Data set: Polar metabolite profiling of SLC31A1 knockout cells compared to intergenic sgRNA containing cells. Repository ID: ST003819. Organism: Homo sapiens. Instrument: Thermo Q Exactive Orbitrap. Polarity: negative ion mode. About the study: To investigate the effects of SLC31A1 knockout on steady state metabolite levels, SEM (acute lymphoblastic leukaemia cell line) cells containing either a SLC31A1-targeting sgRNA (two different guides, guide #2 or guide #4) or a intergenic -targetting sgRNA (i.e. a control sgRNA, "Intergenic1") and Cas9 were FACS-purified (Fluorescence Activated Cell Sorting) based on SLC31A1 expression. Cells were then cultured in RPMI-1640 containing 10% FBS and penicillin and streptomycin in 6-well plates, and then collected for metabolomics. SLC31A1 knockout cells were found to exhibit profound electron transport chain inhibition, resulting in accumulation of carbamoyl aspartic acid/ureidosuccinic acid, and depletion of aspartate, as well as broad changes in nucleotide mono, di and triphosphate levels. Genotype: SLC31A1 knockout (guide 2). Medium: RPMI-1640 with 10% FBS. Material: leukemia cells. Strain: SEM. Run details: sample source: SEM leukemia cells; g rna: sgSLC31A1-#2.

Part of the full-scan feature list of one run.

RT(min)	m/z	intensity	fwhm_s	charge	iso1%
1.74	168.966	1.4e6	11	-	-
1.74	382.998	6.9e5	14	-	-
1.74	105.751	6.5e5	14	-	-
1.74	879.980	5.5e5	11	1	48
1.74	218.986	5.4e5	6	-	-
1.74	108.003	5.0e5	8	-	-
1.74	860.616	4.0e5	21	-	-
1.74	289.024	3.9e5	11	-	-
1.74	225.010	3.8e5	15	-	-
1.74	138.986	3.6e5	14	-	-
1.74	341.061	3.6e5	13	-	-
1.74	124.994	3.4e5	8	-	-
1.74	241.217	3.2e5	15	-	-
1.74	229.986	3.1e5	13	-	-
1.74	281.122	2.9e5	7	-	-
1.74	313.148	2.9e5	6	-	-
1.74	154.963	2.8e5	14	-	-
1.74	243.011	2.3e5	10	-	-
1.76	248.080	1.1e6	10	-	-
1.76	305.019	9.5e5	13	-	-
1.76	94.226	8.8e5	5	-	-
1.76	337.013	8.7e5	10	-	-
1.76	151.981	8.6e5	9	-	-
1.76	378.806	8.3e5	13	-	-
1.76	227.017	7.1e5	10	-	-
1.76	316.011	5.8e5	11	-	-
1.76	485.992	5.3e5	17	-	-
1.76	528.272	4.6e5	15	-	-
1.76	716.527	4.5e5	11	-	-
1.76	506.978	4.4e5	7	-	-
1.76	764.212	4.2e5	14	-	-
1.76	300.152	4.2e5	9	-	-
1.76	379.209	4.0e5	9	-	-
1.76	486.940	3.8e5	14	-	-
1.76	872.606	3.8e5	20	-	-
1.76	80.131	3.5e5	11	-	-
1.76	482.254	3.5e5	18	-	-
1.76	278.983	3.3e5	13	-	-
1.76	154.994	3.1e5	14	-	-
1.76	94.336	2.8e5	7	-	-
1.76	261.980	2.6e5	15	-	-
1.76	133.012	2.2e5	10	-	-
1.76	285.271	2.0e5	18	-	-
1.78	744.558	1.2e6	40	1	45
1.78	391.024	1.1e6	11	-	-
1.78	832.988	1.1e6	10	1	46
1.78	185.969	1.0e6	16	-	-
1.78	815.033	9.1e5	10	-	-
1.78	94.113	8.0e5	11	-	-
1.78	379.199	7.3e5	14	-	-
1.78	339.254	6.7e5	15	-	-
1.78	426.987	6.2e5	6	-	-
1.78	318.998	6.0e5	11	-	-
1.78	135.030	5.6e5	46	-	-
1.78	423.226	5.6e5	8	-	-
1.78	257.990	5.5e5	11	-	-
1.78	289.980	5.2e5	8	-	-
1.78	182.028	4.7e5	14	-	-
1.78	239.129	4.4e5	6	-	-
1.78	768.555	4.1e5	22	-	-
1.78	288.016	4.0e5	11	-	-
1.78	279.974	2.4e5	7	-	-
1.80	393.022	1.5e6	11	-	-
1.80	422.973	1.4e6	13	-	-
1.80	299.202	9.7e5	14	-	-
1.80	878.979	9.2e5	11	-	-
1.80	378.974	8.9e5	11	-	-
1.80	122.991	8.0e5	11	-	-
1.80	154.996	6.8e5	15	-	-
1.80	226.009	6.6e5	13	-	-
1.80	154.004	6.3e5	9	-	-
1.80	351.005	6.0e5	13	-	-
1.80	308.990	5.2e5	11	-	-
1.80	522.921	4.9e5	17	-	-
1.80	277.991	4.8e5	15	-	-
1.80	301.217	4.3e5	13	-	-
1.80	205.160	3.7e5	21	-	-
1.80	154.984	3.4e5	13	-	-
1.80	277.975	3.0e5	8	-	-
1.80	236.105	2.4e5	18	-	-
1.80	107.991	2.3e5	10	-	-
1.80	195.012	2.1e5	7	-	-
1.82	274.002	1.4e6	9	-	-
1.82	212.002	1.3e6	11	-	-
1.82	185.155	4.9e5	11	-	-
1.82	171.987	2.3e5	13	-	-
1.84	269.139	1.4e6	9	-	-
1.84	210.041	7.3e5	17	-	-
1.84	309.171	7.2e5	11	-	-
1.84	199.170	6.8e5	13	-	-
1.84	321.002	3.1e5	13	-	-
1.84	233.155	2.6e5	7	-	-
1.84	375.981	2.1e5	8	-	-
1.86	332.975	4.1e5	13	-	-
1.86	251.483	2.6e5	13	-	-
1.86	216.124	2.1e5	10	-	-
1.86	422.013	1.8e5	7	-	-
1.86	892.577	1.6e5	15	-	-
1.86	87.045	1.2e5	10	-	-
1.88	258.008	1.2e6	7	-	-
1.88	349.978	9.3e5	13	-	-
1.88	583.931	3.2e5	9	-	-
1.88	579.936	3.2e5	8	-	-
1.88	682.015	3.1e5	7	-	-
1.88	236.484	2.6e5	11	-	-
1.88	249.150	2.3e5	11	-	-
1.88	357.135	2.2e5	16	-	-
1.88	700.533	1.6e5	12	-	-
1.90	551.956	7.3e5	14	1	30
1.90	350.985	7.0e5	9	-	-
1.90	503.973	6.5e5	11	-	-
1.90	498.289	3.1e5	15	-	-
1.90	505.970	2.6e5	11	-	-
1.90	723.520	2.3e5	8	-	-
1.90	209.155	2.3e5	9	-	-
1.90	88.988	2.3e5	50	-	-
1.90	499.100	2.1e5	8	-	-
1.90	883.541	1.6e5	9	-	-
1.90	873.677	1.1e5	27	-	-
1.90	728.563	1.1e5	23	-	-
1.90	255.161	1.1e5	7	-	-
1.91	639.901	1.2e6	13	1	27
1.91	332.984	4.0e5	10	-	-
1.91	743.546	3.1e5	21	-	-
1.91	774.550	2.1e5	11	-	-
1.91	477.080	1.8e5	7	-	-
1.91	362.993	1.6e5	16	-	-
1.91	273.478	1.5e5	8	-	-
1.91	181.054	1.4e5	8	-	-
1.91	778.577	1.3e5	14	-	-
1.91	347.187	1.2e5	20	-	-
1.91	717.530	1.2e5	13	-	-
1.91	143.071	1.1e5	29	-	-
1.91	740.527	9.5e4	12	-	-
1.91	334.981	8.7e4	7	-	-
1.93	165.041	5.7e5	8	-	-
1.93	515.991	3.1e5	12	1	27
1.93	376.973	3.0e5	9	-	-
1.93	262.064	2.4e5	8	-	-
1.93	155.108	1.3e5	16	-	-
1.93	835.594	9.2e4	8	-	-
1.95	315.197	9.4e5	14	1	22
1.95	354.962	9.0e5	12	1	18
1.95	197.049	2.2e5	6	-	-
1.95	301.011	1.4e5	12	-	-
1.95	835.536	1.2e5	9	-	-
1.97	373.130	1.2e6	13	1	25
1.97	757.101	3.2e5	9	1	49
1.97	317.212	2.2e5	18	-	-
1.97	201.113	2.0e5	8	-	-
1.97	168.022	1.3e5	5	-	-
1.97	185.118	1.3e5	20	-	-
1.97	177.092	1.2e5	10	-	-
1.97	117.034	1.2e5	5	-	-
1.97	238.109	1.2e5	15	-	-
1.97	797.138	9.3e4	10	-	-
1.97	446.897	8.6e4	10	-	-
1.99	591.944	1.2e6	13	1	25
1.99	303.948	2.2e5	7	-	-
1.99	778.971	2.0e5	10	-	-
1.99	167.038	1.9e5	8	-	-
1.99	329.140	1.8e5	10	-	-
1.99	126.012	1.6e5	8	-	-
1.99	499.292	1.4e5	8	-	-
1.99	386.934	1.1e5	8	-	-
2.01	575.949	6.5e5	12	1	22
2.01	329.234	2.6e5	10	-	-
2.01	361.166	2.4e5	12	-	-
2.01	747.041	2.3e5	8	-	-
2.01	323.035	2.0e5	9	-	-
2.01	169.087	1.1e5	31	-	-
2.01	173.118	1.0e5	20	-	-
2.03	279.045	8.0e5	8	1	13
2.03	344.027	4.8e5	9	-	-
2.03	282.021	3.5e5	8	-	-
2.03	329.176	3.2e5	12	-	-
2.03	318.968	2.1e5	10	-	-
2.03	229.959	2.0e5	18	-	-
2.03	141.092	1.8e5	12	-	-
2.03	154.996	1.4e5	7	-	-
2.03	362.958	1.4e5	10	-	-
2.03	187.965	1.1e5	9	-	-
2.03	107.036	1.1e5	12	-	-
2.05	182.038	5.5e5	9	-	-
2.05	768.036	2.2e5	9	-	-
2.05	471.069	2.0e5	14	-	-
2.05	472.979	1.6e5	9	-	-
2.05	463.064	1.3e5	13	-	-
2.05	571.220	1.1e5	15	-	-
2.05	165.092	1.0e5	17	-	-
2.07	214.018	4.3e5	7	-	-
2.07	257.981	2.5e5	8	-	-
2.07	559.972	1.7e5	8	-	-
2.07	184.035	1.7e5	9	-	-
2.07	181.124	1.2e5	9	-	-
2.07	185.987	1.1e5	27	-	-
2.07	170.985	1.0e5	8	-	-
2.09	154.006	3.8e5	5	-	-
2.09	116.928	3.4e5	23	-	-
2.09	448.307	2.7e5	16	1	35
2.09	132.057	1.9e5	6	-	-
2.09	389.128	9.9e4	6	-	-
2.09	337.021	8.9e4	6	-	-
2.09	126.986	8.7e4	10	-	-
2.11	197.996	1.1e6	8	1	11
2.11	596.962	2.7e5	13	-	-
2.11	289.932	2.1e5	8	-	-
2.11	177.056	2.1e5	10	-	-
2.11	224.039	1.9e5	7	-	-
2.11	136.040	1.7e5	10	-	-
2.11	209.009	1.7e5	8	-	-
2.11	465.019	1.6e5	10	-	-
2.11	275.165	1.5e5	9	-	-
2.11	199.982	1.5e5	25	-	-
2.11	156.004	1.4e5	8	-	-
2.11	198.954	1.2e5	34	-	-
2.11	238.128	1.2e5	25	-	-
2.11	817.989	1.1e5	7	-	-
2.13	393.981	1.1e6	8	1	16
2.13	250.054	6.7e5	7	1	10
2.13	194.906	3.1e5	12	-	-
2.13	881.063	2.4e5	8	1	47
2.13	187.007	2.0e5	6	-	-
2.13	349.991	1.6e5	9	-	-
2.13	213.023	1.5e5	6	-	-
2.13	225.992	1.2e5	6	-	-
2.13	369.073	1.2e5	8	-	-
2.13	521.993	1.1e5	10	-	-
2.13	242.022	1.1e5	6	-	-
2.13	199.077	1.1e5	10	-	-
2.13	489.025	9.8e4	7	-	-
2.13	438.992	9.3e4	7	-	-
2.15	413.064	5.5e5	8	1	21
2.15	335.041	3.7e5	8	-	-
2.15	517.989	3.1e5	9	-	-
2.15	736.062	2.7e5	5	-	-
2.15	375.145	2.7e5	15	1	22
2.15	268.065	1.9e5	9	-	-
2.15	322.073	1.8e5	10	-	-
2.15	184.017	1.7e5	8	-	-
2.15	258.921	1.4e5	19	-	-
2.15	172.958	1.3e5	15	-	-
2.15	519.986	1.2e5	9	-	-
2.15	159.103	1.1e5	6	-	-
2.15	356.027	9.4e4	8	-	-
2.15	154.948	8.5e4	12	-	-
2.15	195.030	8.4e4	17	-	-
2.17	208.008	6.4e5	7	-	-
2.17	312.055	5.6e5	8	-	-
2.17	295.898	5.1e5	8	-	-
2.17	366.063	2.6e5	10	-	-
2.17	331.192	2.4e5	22	-	-
2.17	335.223	2.3e5	13	-	-
2.17	178.010	2.2e5	6	-	-
2.17	197.009	1.8e5	7	-	-
2.17	297.895	1.6e5	12	-	-
2.17	126.905	1.0e5	20	-	-
2.17	305.031	8.5e4	6	-	-
2.18	228.160	4.3e5	6	-	-
2.18	536.043	2.9e5	7	-	-
2.18	297.062	2.4e5	8	-	-
2.18	681.047	2.0e5	10	-	-
2.18	551.939	1.2e5	6	-	-
2.20	577.027	2.8e5	6	-	-
2.20	475.986	2.3e5	6	-	-
2.20	285.126	1.9e5	6	-	-
2.20	71.890	1.2e5	8	-	-
2.20	611.086	1.1e5	6	-	-
2.22	171.103	6.9e5	16	-	-
2.22	149.002	3.5e5	17	-	-
2.22	449.048	3.3e5	8	-	-
2.22	349.203	1.9e5	28	-	-
2.22	175.098	1.9e5	7	-	-
2.22	145.087	1.7e5	10	-	-
2.22	149.024	1.6e5	8	-	-
2.22	343.213	1.6e5	15	-	-
2.22	377.012	1.5e5	6	-	-
2.22	156.012	1.3e5	10	-	-
2.22	150.020	1.2e5	9	-	-
2.24	561.970	6.2e5	10	1	28
2.24	529.996	5.4e5	7	1	27
2.24	93.034	3.7e5	10	-	-
2.24	178.980	2.8e5	29	-	-
2.24	443.038	2.7e5	9	-	-
2.24	207.012	2.6e5	7	-	-
2.24	157.087	2.2e5	9	-	-
2.24	318.985	2.0e5	6	-	-
2.24	185.028	1.9e5	6	-	-
2.24	145.052	1.4e5	8	-	-
2.24	291.160	1.3e5	10	-	-
2.24	127.076	1.0e5	19	-	-
2.24	163.062	9.9e4	22	-	-
2.24	166.051	9.6e4	9	-	-
2.24	134.036	8.9e4	8	-	-
2.26	129.056	1.4e6	16	-	-
2.26	125.988	1.4e6	3	-	-
2.26	178.983	7.9e5	12	-	-
2.26	295.046	2.4e5	12	-	-
2.26	183.103	2.4e5	7	-	-
2.26	165.989	1.4e5	8	-	-
2.26	545.973	1.3e5	6	-	-
2.26	426.955	1.2e5	23	-	-
2.26	149.061	1.2e5	12	-	-
2.26	91.030	1.1e5	22	-	-
2.26	211.025	9.2e4	5	-	-
2.28	158.986	3.5e5	15	-	-
2.28	222.969	2.5e5	21	-	-
2.28	117.019	1.7e5	28	-	-
2.28	154.087	1.1e5	6	-	-
2.28	185.082	1.0e5	13	-	-
2.32	125.988	1.5e6	10	-	-
2.32	126.996	1.2e6	13	-	-
2.32	178.931	2.8e5	9	-	-
2.32	133.017	2.2e5	14	-	-
2.32	222.992	2.2e5	8	-	-
2.32	423.965	1.8e5	12	-	-
2.32	421.017	1.8e5	23	-	-
2.32	140.035	1.6e5	9	-	-
2.32	336.996	1.5e5	14	-	-
2.32	178.925	1.4e5	9	-	-
2.32	325.057	9.9e4	9	-	-
2.32	167.058	9.9e4	30	-	-
2.34	197.012	6.2e5	14	-	-
2.34	127.985	5.3e5	15	-	-
2.34	128.993	4.8e5	12	-	-
2.34	180.984	1.1e5	12	-	-
2.34	98.025	9.6e4	24	-	-
2.34	169.014	9.1e4	7	-	-
2.36	148.944	2.2e5	10	-	-
2.36	168.012	1.1e5	15	-	-
2.38	152.035	2.6e5	16	-	-
2.38	313.057	2.1e5	21	-	-
2.38	166.015	1.6e5	21	-	-
2.38	189.019	1.2e5	10	-	-
2.38	199.982	1.2e5	6	-	-
2.38	74.004	9.9e4	15	-	-
2.40	135.056	1.2e6	20	1	11
2.40	121.041	1.8e5	21	-	-
2.40	222.014	1.5e5	19	-	-
2.42	148.945	3.7e5	41	-	-
2.42	232.024	2.4e5	15	-	-
2.42	121.998	1.4e5	13	-	-
2.44	172.991	3.9e5	10	-	-
2.44	222.992	3.9e5	17	-	-
2.44	199.007	2.5e5	12	-	-
2.44	312.996	1.6e5	16	-	-
2.44	165.067	1.1e5	14	-	-
2.45	120.901	1.1e5	5	-	-
2.45	154.015	9.3e4	35	-	-
2.47	106.041	7.9e5	7	-	-
2.47	151.040	5.9e5	10	-	-
2.47	178.928	5.6e5	21	-	-
2.47	116.907	4.2e5	8	-	-
2.47	118.904	3.5e5	10	-	-
2.47	148.986	2.8e5	14	-	-
2.47	109.041	2.5e5	13	-	-
2.47	136.017	2.4e5	9	-	-
2.47	119.025	1.6e5	23	-	-
2.47	137.024	1.5e5	14	-	-
2.47	95.991	1.2e5	21	-	-
2.49	149.000	9.4e5	95	-	-
2.49	367.031	3.4e5	14	-	-
2.49	150.995	2.1e5	21	-	-
2.49	99.009	8.5e4	12	-	-
2.51	138.990	3.7e5	79	-	-
2.51	179.007	1.7e5	16	-	-
2.51	136.040	1.3e5	7	-	-
2.51	81.988	9.8e4	12	-	-
2.53	178.984	1.3e6	19	-	-
2.53	121.029	8.1e5	12	-	-
2.53	121.983	7.1e5	87	-	-
2.53	148.988	7.0e5	23	-	-
2.53	222.970	4.3e5	17	-	-
2.53	272.883	1.8e5	22	-	-
2.53	90.022	1.8e5	22	-	-
2.53	446.930	1.5e5	9	-	-
2.53	132.999	1.2e5	24	-	-
2.55	549.969	2.8e5	27	-	-
2.55	143.071	1.4e5	10	-	-
2.55	117.022	1.0e5	9	-	-
2.57	91.022	5.1e5	16	-	-
2.57	87.009	1.5e5	22	-	-
2.57	211.018	1.2e5	26	-	-
2.59	448.979	4.9e5	9	-	-
2.59	323.909	2.3e5	26	-	-
2.59	165.988	2.1e5	12	-	-
2.59	171.012	2.0e5	10	-	-
2.59	715.930	1.7e5	52	-	-
2.59	148.983	1.4e5	8	-	-
2.59	186.031	1.4e5	23	-	-
2.59	200.998	1.3e5	44	-	-
2.59	120.994	1.1e5	23	-	-
2.61	118.030	4.8e5	52	-	-
2.61	239.020	4.6e5	8	-	-
2.61	171.998	3.9e5	7	-	-
2.61	435.033	2.3e5	19	-	-
2.61	192.998	2.3e5	7	-	-
2.61	178.967	1.4e5	26	-	-
2.63	151.005	8.9e5	92	-	-
2.63	398.970	3.4e5	9	-	-
